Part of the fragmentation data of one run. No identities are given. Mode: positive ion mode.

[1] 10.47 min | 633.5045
# m/z (Th)	Int. [%]
226.9521	100
362.9270	93
377.2315	91
584.4424	60
631.4475	42
378.2412	40
359.2219	39
630.4424	37
195.1354	36
587.4008	32
430.9164	27
631.4283	27
585.4361	27
345.2291	25

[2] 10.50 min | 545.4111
# m/z (Th)	Int. [%]
239.1246	100
240.1268	14
275.1939	11
329.2403	11
481.2688	10
165.1288	9
275.1577	9
135.1233	8
542.3902	8
543.3594	8
315.1917	7
543.2801	6
156.0949	6
249.2911	6

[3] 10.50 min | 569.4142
# m/z (Th)	Int. [%]
567.3984	100
239.1245	21
226.9492	14
261.1452	13
307.2664	13
344.2316	13
361.2346	12
362.9293	12
276.1638	12
431.9119	11
555.4042	10
275.1622	10
265.1369	9
321.2377	9

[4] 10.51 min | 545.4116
# m/z (Th)	Int. [%]
239.1256	100
240.1271	17
329.2426	13
165.1268	8
543.4225	7
130.1616	6
307.2631	6
543.3904	6
308.2650	6
481.2636	5
125.1069	5
356.2409	4
358.2481	4
235.1632	3

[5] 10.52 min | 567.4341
# m/z (Th)	Int. [%]
565.4206	100
396.2270	82
226.9494	76
362.9278	72
564.4098	49
239.1248	34
398.2316	27
294.9386	25
235.1285	22
261.1478	22
307.2618	21
337.2449	21
441.3069	21
247.1272	20

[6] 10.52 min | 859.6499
# m/z (Th)	Int. [%]
441.2957	100
442.2992	39
443.3021	15
226.9470	14
275.1611	9
386.2349	7
259.1329	7
439.2798	6
315.1538	6
371.1961	5
344.2336	5
640.4482	5
158.9629	5
347.1768	5

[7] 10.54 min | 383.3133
# m/z (Th)	Int. [%]
140.1402	100
381.2256	76
203.1470	66
381.3282	61
130.1615	60
173.0062	60
309.1391	60
253.1517	59
308.3139	55
324.3208	53
179.0708	52
342.2553	49
277.2202	48
363.3228	47

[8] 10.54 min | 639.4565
# m/z (Th)	Int. [%]
555.4006	100
275.1618	60
315.1940	55
316.1900	40
234.1572	33
556.4053	30
595.4322	28
283.2601	24
220.1405	23
344.2319	21
331.1875	18
569.3245	18
291.1531	18
557.4081	18

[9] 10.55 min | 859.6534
# m/z (Th)	Int. [%]
441.2970	100
442.3010	42
315.1551	6
443.3014	5
856.5351	5
347.1730	4
482.3280	4
200.9491	4
363.2394	4
226.9505	4
362.9303	4
158.9677	4
199.1646	4
359.2243	4

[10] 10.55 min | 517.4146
# m/z (Th)	Int. [%]
315.1900	100
253.0466	46
275.1599	26
273.1821	18
243.9418	17
316.1918	16
515.3675	11
346.2456	10
317.1948	10
471.3850	10
473.1057	10
515.4039	9
122.1026	9
181.1620	9

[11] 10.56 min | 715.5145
# m/z (Th)	Int. [%]
275.1602	100
668.4512	32
713.4480	31
223.1290	27
375.2095	25
346.2431	23
263.1590	23
289.1764	23
345.2388	21
249.1451	20
391.2089	20
363.2530	18
315.1942	16
395.2459	16

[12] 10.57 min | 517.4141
# m/z (Th)	Int. [%]
315.1894	100
316.1947	38
275.1607	28
441.2939	26
273.1777	20
243.9428	18
442.2920	18
346.2413	16
345.2435	15
253.0517	14
276.1631	13
515.3676	13
317.2006	12
158.9624	10

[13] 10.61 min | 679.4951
# m/z (Th)	Int. [%]
677.4854	100
315.1917	87
553.3851	78
291.1586	67
359.2146	55
554.3895	52
275.1602	51
361.2350	41
233.1163	39
343.2223	38
192.1155	37
234.1600	34
313.1761	34
235.1225	33

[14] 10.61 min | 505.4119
# m/z (Th)	Int. [%]
275.1609	100
276.1643	38
441.2981	37
503.2758	22
346.2481	21
260.2039	11
503.3517	11
347.2548	11
233.1503	9
378.2332	9
253.1327	9
411.9126	8
189.1201	8
290.2216	8

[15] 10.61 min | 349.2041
# m/z (Th)	Int. [%]
347.2531	100
197.1961	70
347.2130	55
231.2823	41
295.0898	40
181.0950	37
218.1712	37
105.0655	36
160.1323	35
347.1279	35
347.1611	33
202.8974	32
223.1267	32
285.2225	32

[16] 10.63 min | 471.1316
# m/z (Th)	Int. [%]
469.2855	100
172.1140	70
469.3846	40
204.0953	26
428.2909	25
432.3915	24
430.0720	22
116.0506	21
303.2159	21
335.1721	21
387.2678	21
227.9548	20
279.8938	20
116.0816	19

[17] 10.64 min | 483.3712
# m/z (Th)	Int. [%]
441.2962	100
442.2954	34
481.2599	28
443.3011	12
480.5479	10
315.1575	10
229.2379	5
440.3062	5
131.0849	5
197.1001	5
480.5092	5
187.0345	5
187.0808	5
177.1691	4

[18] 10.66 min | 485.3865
# m/z (Th)	Int. [%]
441.2946	100
442.3010	50
483.3487	36
482.2640	14
329.1698	11
239.1933	11
138.1309	11
351.1593	10
441.2256	9
109.1099	9
423.3278	9
419.2392	9
442.6815	9
482.5466	8

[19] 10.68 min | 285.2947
# m/z (Th)	Int. [%]
257.2475	100
275.2552	24
258.2510	11
237.2136	7
140.1143	5
117.0959	5
135.1168	5
149.1331	5
129.9891	5
109.0975	5
202.1810	5
283.2399	5
129.0876	4
173.1529	4

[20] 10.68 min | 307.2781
# m/z (Th)	Int. [%]
305.1598	100
159.1264	10
223.1328	9
193.1667	9
305.2487	8
187.1517	7
263.2011	7
265.1709	7
305.1111	7
149.1331	6
223.0911	6
261.2193	6
246.1528	6
292.2186	6

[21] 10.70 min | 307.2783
# m/z (Th)	Int. [%]
305.1570	100
165.0843	2
225.0541	2
276.2602	2
133.1022	2
145.0975	2
135.1167	2
149.1321	2
304.9477	2
149.0310	2
175.9608	2
173.1319	2
195.1048	2
261.1711	2

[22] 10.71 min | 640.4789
# m/z (Th)	Int. [%]
221.1129	100
637.4378	89
457.3124	83
172.1148	80
311.2876	80
283.2648	75
275.1552	71
345.2339	71
638.4521	67
234.1785	57
459.3233	56
597.4536	56
619.4661	55
223.1440	53

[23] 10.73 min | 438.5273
# m/z (Th)	Int. [%]
302.9699	100
367.7398	92
359.2187	85
143.1003	83
373.9402	82
260.8912	73
371.1647	73
436.5019	73
239.7382	72
421.3767	72
337.1642	70
242.2870	68
421.2827	68
357.0720	65

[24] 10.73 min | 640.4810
# m/z (Th)	Int. [%]
597.4454	100
275.1583	61
598.4481	21
235.1326	20
638.6752	15
637.3790	14
637.4477	14
638.4462	14
273.2024	13
249.1405	13
571.4014	12
603.3950	12
302.2188	12
315.1862	11

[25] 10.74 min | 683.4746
# m/z (Th)	Int. [%]
681.4698	100
289.1401	34
351.1591	29
226.9498	29
665.4694	28
275.1531	26
680.4628	26
679.4717	24
243.1799	23
419.2307	23
173.0951	21
247.1714	21
235.1356	20
487.2658	20

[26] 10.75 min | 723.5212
# m/z (Th)	Int. [%]
677.4750	100
679.4868	95
315.1920	76
356.2310	71
678.4738	58
403.2425	50
275.1622	48
330.2147	47
319.1495	38
385.2348	36
680.4895	35
611.3914	33
721.4687	33
513.3584	29

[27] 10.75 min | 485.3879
# m/z (Th)	Int. [%]
441.2958	100
442.2950	92
483.3571	22
444.3792	18
482.2633	18
178.1000	16
483.2327	16
443.3067	15
136.1151	14
331.1510	14
263.1137	14
463.2422	13
483.2692	13
482.1266	13

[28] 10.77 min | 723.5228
# m/z (Th)	Int. [%]
275.1617	100
677.4742	92
319.1507	55
679.4909	54
385.2360	51
315.1915	40
678.4818	39
330.2129	38
403.2447	38
680.4928	36
291.1550	33
343.2244	30
356.2306	29
721.4594	25

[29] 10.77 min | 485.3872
# m/z (Th)	Int. [%]
441.2963	100
442.2955	73
443.3008	24
482.2555	16
483.3690	11
268.9661	11
444.3772	11
482.5329	9
445.3911	9
151.0738	9
465.2450	8
483.2675	8
138.0865	8
161.1272	8

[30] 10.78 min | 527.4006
# m/z (Th)	Int. [%]
275.1621	100
525.2922	28
276.1645	24
203.1048	18
485.3566	15
251.0947	11
525.3585	11
289.1780	10
345.2369	10
347.2516	10
226.9449	9
184.8869	9
486.3596	9
363.2498	9

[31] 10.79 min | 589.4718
# m/z (Th)	Int. [%]
587.4230	100
361.2343	50
235.1310	50
347.2515	36
363.2479	34
223.1311	33
343.2206	31
184.8880	30
375.2770	29
587.3631	27
180.0896	24
521.3139	23
249.1748	23
351.2413	23

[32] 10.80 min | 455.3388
# m/z (Th)	Int. [%]
413.2656	100
275.1606	69
414.2750	51
453.2107	42
172.1174	39
453.3009	39
240.2594	38
271.1081	37
139.0845	36
262.8654	32
341.1960	32
414.2060	32
213.1345	31
289.0838	31

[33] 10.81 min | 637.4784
# m/z (Th)	Int. [%]
634.4698	100
635.4015	74
362.9280	60
226.9509	59
185.1414	54
634.4316	54
315.1939	54
275.1590	52
345.2404	50
619.4230	48
187.1517	48
469.3748	47
430.9183	46
333.2013	45

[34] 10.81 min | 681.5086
# m/z (Th)	Int. [%]
679.4550	100
315.1901	64
276.1617	62
376.2183	48
303.1547	44
249.1073	43
358.2126	39
226.9471	34
329.1728	33
330.1752	33
261.1003	33
289.1761	32
677.5036	32
403.2750	30

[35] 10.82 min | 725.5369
# m/z (Th)	Int. [%]
319.1505	100
275.1614	76
315.1906	56
679.4898	53
723.4772	52
343.2212	29
344.2275	25
677.4744	25
361.2274	24
385.2352	23
680.4974	22
330.2148	22
356.2322	21
307.1543	20

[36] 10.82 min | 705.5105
# m/z (Th)	Int. [%]
275.1594	100
315.1922	77
339.1891	69
579.4025	62
291.1555	60
580.4052	53
226.9505	52
368.2303	50
309.1681	44
703.5082	42
430.9143	38
299.1607	38
289.1782	37
383.2212	36

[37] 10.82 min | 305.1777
# m/z (Th)	Int. [%]
232.0878	100
302.1806	95
303.1088	93
172.0990	91
119.0838	80
123.1146	80
223.1533	79
134.9960	77
121.0609	68
135.1116	68
259.0814	64
303.2296	62
303.1864	45

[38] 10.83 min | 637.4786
# m/z (Th)	Int. [%]
158.9638	100
327.2252	99
226.9498	88
315.1938	80
333.2037	75
362.9276	73
634.4689	56
430.9150	55
346.2407	51
344.2290	48
449.2409	44
247.1224	43
635.3977	39
219.0992	38

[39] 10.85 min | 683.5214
# m/z (Th)	Int. [%]
681.4689	100
315.1892	50
343.2247	35
235.1339	31
680.4586	30
316.2008	30
635.4693	27
346.2485	26
363.2521	25
359.2185	24
149.0538	23
557.4216	23
532.3988	22
275.1625	22

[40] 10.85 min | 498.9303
# m/z (Th)	Int. [%]
226.9513	100
455.3124	85
456.3163	37
496.3052	22
362.9316	18
497.3586	16
497.2314	15
134.0334	13
218.0429	13
150.1236	12
186.0639	11
496.6047	11
201.0870	11
252.8860	11

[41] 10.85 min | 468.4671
# m/z (Th)	Int. [%]
265.9630	100
286.0385	84
172.1112	80
422.4006	78
378.4044	76
276.1704	68
166.1263	51
116.0526	50
129.9850	50
466.4968	49
466.8165	48
202.9028	47
333.9560	45
447.3278	44

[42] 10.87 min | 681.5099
# m/z (Th)	Int. [%]
315.1919	100
679.4562	97
361.2293	82
275.1617	78
359.2162	77
189.0866	63
360.2241	57
344.2341	55
305.1713	55
343.2240	51
313.1788	49
515.3732	48
357.1982	44
234.1590	37

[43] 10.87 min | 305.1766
# m/z (Th)	Int. [%]
303.1578	100
303.1890	71
139.1171	56
147.1129	53
173.0897	52
219.1786	51
210.1494	48
303.2260	47
164.0042	46
303.1065	45
128.9518	44
249.1901	44
107.0801	41
123.1189	41

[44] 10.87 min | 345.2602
# m/z (Th)	Int. [%]
343.2235	100
327.1994	17
286.2952	9
343.1758	9
299.1955	8
174.1569	8
167.9910	8
314.1658	8
117.0677	8
261.1449	7
311.2274	7
275.1033	6
343.1164	6
341.9709	5

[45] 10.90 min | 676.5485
# m/z (Th)	Int. [%]
555.4053	100
315.1924	91
275.1620	68
344.2326	39
234.1559	36
359.2224	36
291.1554	33
329.2061	29
261.1054	26
329.1745	25
330.2097	25
289.1747	23
360.2261	23
275.1977	21

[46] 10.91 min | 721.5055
# m/z (Th)	Int. [%]
275.1613	100
680.4879	95
315.1914	89
385.2321	81
301.1412	67
330.2159	65
679.4928	60
678.4835	58
263.1596	57
677.4770	54
361.2342	51
386.2412	50
259.1272	49
393.2202	49

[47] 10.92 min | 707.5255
# m/z (Th)	Int. [%]
315.1915	100
291.1563	96
705.4684	87
249.1082	82
315.1554	79
276.1638	76
275.1586	74
316.1946	59
597.4233	47
303.1549	45
338.2703	45
704.5331	45
234.1589	44
110.0325	43

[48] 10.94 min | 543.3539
# m/z (Th)	Int. [%]
327.2286	100
328.2322	29
239.0795	6
241.0773	6
329.2354	4
305.2477	2
540.8445	2
541.2934	2
541.3896	2
107.0852	2
306.2497	1
345.2416	1
540.3640	1
200.1482	1

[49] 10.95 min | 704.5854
# m/z (Th)	Int. [%]
315.1930	100
309.1646	63
315.1567	58
275.1221	50
226.9502	50
235.1298	46
430.9150	46
275.1602	44
291.1574	44
701.4860	42
343.2230	40
361.2297	40
363.2469	38
278.1429	37

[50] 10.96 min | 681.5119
# m/z (Th)	Int. [%]
291.1567	100
315.1925	81
275.1613	44
331.1879	34
555.4019	24
316.1952	18
292.1598	17
359.2184	16
234.1584	15
276.1647	10
344.2309	9
556.4013	7
343.2227	7
332.1883	7

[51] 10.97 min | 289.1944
# m/z (Th)	Int. [%]
273.2197	100
160.1330	60
140.1102	38
147.1224	34
158.1398	34
196.1592	34
287.3194	32
98.0610	29
287.1998	29
263.1357	29
287.1252	29
116.8674	27
144.0968	25
257.8683	24

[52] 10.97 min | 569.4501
# m/z (Th)	Int. [%]
306.2550	100
362.9245	98
567.3959	93
567.6113	84
305.2443	72
158.9628	71
430.9154	70
261.1434	58
226.9503	53
521.4033	44
165.0557	38
223.1113	37
501.3807	36
227.9534	36

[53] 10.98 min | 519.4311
# m/z (Th)	Int. [%]
275.1610	100
455.3083	41
517.3641	40
346.2435	19
247.1685	18
517.4334	16
441.3012	16
276.1601	15
241.0997	12
312.8265	11
185.1284	11
477.3441	11
122.0942	10
209.1137	10

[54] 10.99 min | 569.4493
# m/z (Th)	Int. [%]
305.2515	100
362.9224	85
567.4036	76
226.9500	74
294.9370	70
430.9094	64
566.6181	63
158.9639	54
291.1201	50
261.1443	46
567.6135	46
254.2923	41
107.0841	39
436.7673	39

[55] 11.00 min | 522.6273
# m/z (Th)	Int. [%]
455.3103	100
456.3082	50
275.1635	48
175.1114	30
520.3750	29
519.3737	25
438.2408	24
155.1090	21
345.2209	21
237.1137	21
184.8864	21
190.1249	21
265.1346	20
195.0933	20

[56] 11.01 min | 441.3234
# m/z (Th)	Int. [%]
438.5030	100
439.5068	79
438.2320	9
315.1567	5
439.2484	4
407.2361	4
439.1415	4
361.7042	4
316.1511	4
372.1640	4
439.2875	3
399.2082	3
291.2458	3
317.2489	3

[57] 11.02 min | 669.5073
# m/z (Th)	Int. [%]
275.1582	100
667.4838	93
291.1584	54
345.2376	41
666.4803	38
249.1452	37
289.1764	36
667.4009	32
430.9128	30
158.9634	27
624.4811	26
543.3597	25
283.2581	25
343.2231	24

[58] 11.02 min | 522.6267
# m/z (Th)	Int. [%]
455.3148	100
184.8863	99
275.1615	86
520.3929	74
445.3642	65
519.3175	63
385.2101	61
391.3468	58
151.1445	57
520.3586	56
109.1014	55
254.2797	54
121.1002	53
203.1040	52

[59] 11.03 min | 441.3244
# m/z (Th)	Int. [%]
438.5032	100
439.5064	65
438.2361	17
315.1583	6
371.1655	6
439.3248	5
215.1580	5
439.2398	5
305.1696	5
226.9444	4
286.3086	4
167.0072	4
155.1016	4
368.0599	4

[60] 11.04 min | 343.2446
# m/z (Th)	Int. [%]
341.2660	100
341.2069	74
163.0067	65
327.1504	64
155.1066	60
299.2401	60
299.2952	58
119.0808	52
133.0905	46
341.1180	45
160.1307	44
233.1590	44

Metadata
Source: Cyanobacteria
Instrument: maXis
Preparation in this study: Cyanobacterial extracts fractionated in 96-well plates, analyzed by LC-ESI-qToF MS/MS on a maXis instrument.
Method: LC-ESI-qToF MS/MS, maXis
Study: Cyanobacteria
MassIVE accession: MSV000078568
